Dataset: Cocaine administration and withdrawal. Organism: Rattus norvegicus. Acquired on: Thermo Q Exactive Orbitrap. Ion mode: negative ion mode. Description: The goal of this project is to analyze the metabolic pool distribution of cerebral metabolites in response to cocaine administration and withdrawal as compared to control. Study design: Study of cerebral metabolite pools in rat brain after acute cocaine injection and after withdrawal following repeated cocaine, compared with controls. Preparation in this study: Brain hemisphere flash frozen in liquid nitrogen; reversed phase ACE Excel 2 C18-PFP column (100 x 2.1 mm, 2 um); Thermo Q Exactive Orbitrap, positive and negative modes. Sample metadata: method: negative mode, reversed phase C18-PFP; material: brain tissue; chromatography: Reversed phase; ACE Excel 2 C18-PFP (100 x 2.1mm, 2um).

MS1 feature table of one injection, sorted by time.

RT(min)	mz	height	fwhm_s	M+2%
1.39	495.2	5.6e3	3	-
1.39	486.4	4.9e4	4	-
1.39	374.1	4.1e4	2	-
1.39	281.1	3.1e4	4	-
1.39	155.1	1.4e4	2	-
1.39	197.1	9.1e3	6	-
1.39	463.5	8.0e3	2	-
1.39	269.2	6.3e3	2	-
1.40	179.0	3.3e4	2	-
1.40	386.2	2.8e4	2	11
1.40	424.1	1.1e4	2	16
1.40	376.4	1.1e4	2	-
1.40	417.1	8.2e3	2	-
1.40	306.1	6.8e3	2	-
1.40	409.1	6.7e3	2	-
1.40	370.1	5.6e3	2	-
1.41	329.1	3.1e4	2	-
1.41	554.0	1.3e4	2	13
1.41	404.3	1.2e4	2	-
1.41	461.2	9.0e3	3	-
1.41	464.0	7.2e3	3	-
1.41	173.1	5.5e3	2	-
1.41	381.2	2.3e4	2	-
1.41	310.1	1.9e4	2	-
1.41	298.2	6.7e3	2	-
1.41	342.2	5.5e3	2	-
1.42	116.1	1.0e4	2	-
1.42	679.2	7.8e3	1	-
1.42	88.0	6.2e3	2	-
1.42	146.1	5.9e3	2	-
1.42	680.2	5.7e3	1	-
1.43	380.2	1.8e4	2	-
1.43	286.2	6.0e3	2	-
1.44	476.0	3.2e4	3	7
1.44	302.1	7.9e3	2	-
1.44	231.3	7.7e3	2	-
1.44	794.5	7.0e3	4	-
1.45	290.1	2.2e4	2	9
1.45	792.0	2.1e4	3	-
1.45	435.1	1.4e4	2	-
1.45	160.0	1.1e4	2	-
1.45	351.1	9.0e3	2	-
1.45	422.2	8.1e3	1	-
1.45	289.4	6.6e3	2	-
1.45	201.1	5.9e3	2	-
1.45	501.2	4.1e4	2	-
1.45	454.2	1.4e4	2	-
1.45	317.2	1.1e4	2	-
1.46	494.8	1.8e4	1	-
1.46	224.1	1.4e4	2	-
1.46	400.2	1.1e4	3	-
1.46	472.2	8.0e3	2	-
1.47	236.1	3.7e4	2	8
1.47	483.9	1.7e4	1	-
1.47	453.2	1.6e4	2	-
1.47	272.1	1.1e4	2	-
1.47	506.2	7.6e3	2	-
1.47	389.2	7.0e3	3	-
1.47	394.1	6.7e3	1	-
1.48	243.1	3.2e4	2	-
1.48	440.2	8.2e3	3	-
1.48	166.2	6.4e3	2	-
1.48	167.1	2.3e4	2	-
1.48	350.1	1.8e4	5	-
1.48	219.1	1.3e4	2	-
1.48	256.2	1.2e4	2	-
1.48	465.2	8.4e3	2	-
1.49	324.2	3.5e4	2	10
1.49	221.2	2.5e4	2	-
1.49	289.2	7.5e3	3	-
1.49	141.1	5.9e3	2	-
1.49	757.4	5.5e3	3	-
1.50	216.1	3.1e4	2	-
1.50	622.0	1.7e4	3	-
1.50	301.2	1.4e4	2	-
1.50	689.2	1.2e4	2	-
1.50	419.3	1.2e4	2	-
1.50	206.1	9.7e3	2	-
1.50	475.2	8.2e3	3	-
1.51	259.2	1.6e4	2	-
1.51	302.1	1.5e4	2	-
1.51	229.2	1.4e4	2	-
1.51	688.3	9.5e3	2	-
1.51	460.3	9.1e3	2	-
1.51	257.1	3.1e4	2	-
1.51	274.1	2.7e4	1	-
1.51	476.2	2.6e4	2	-
1.51	680.0	2.3e4	1	-
1.51	305.3	9.9e3	1	-
1.52	451.1	1.7e4	2	-
1.52	503.2	1.1e4	1	-
1.52	228.1	1.1e4	2	-
1.52	973.0	1.0e4	3	-
1.52	607.2	8.5e3	2	-
1.52	833.2	7.9e3	3	-
1.52	201.1	7.1e3	2	-
1.52	427.2	5.7e3	6	-
1.53	681.1	3.2e4	2	12
1.53	835.1	2.9e4	1	8
1.53	567.2	2.4e4	2	16
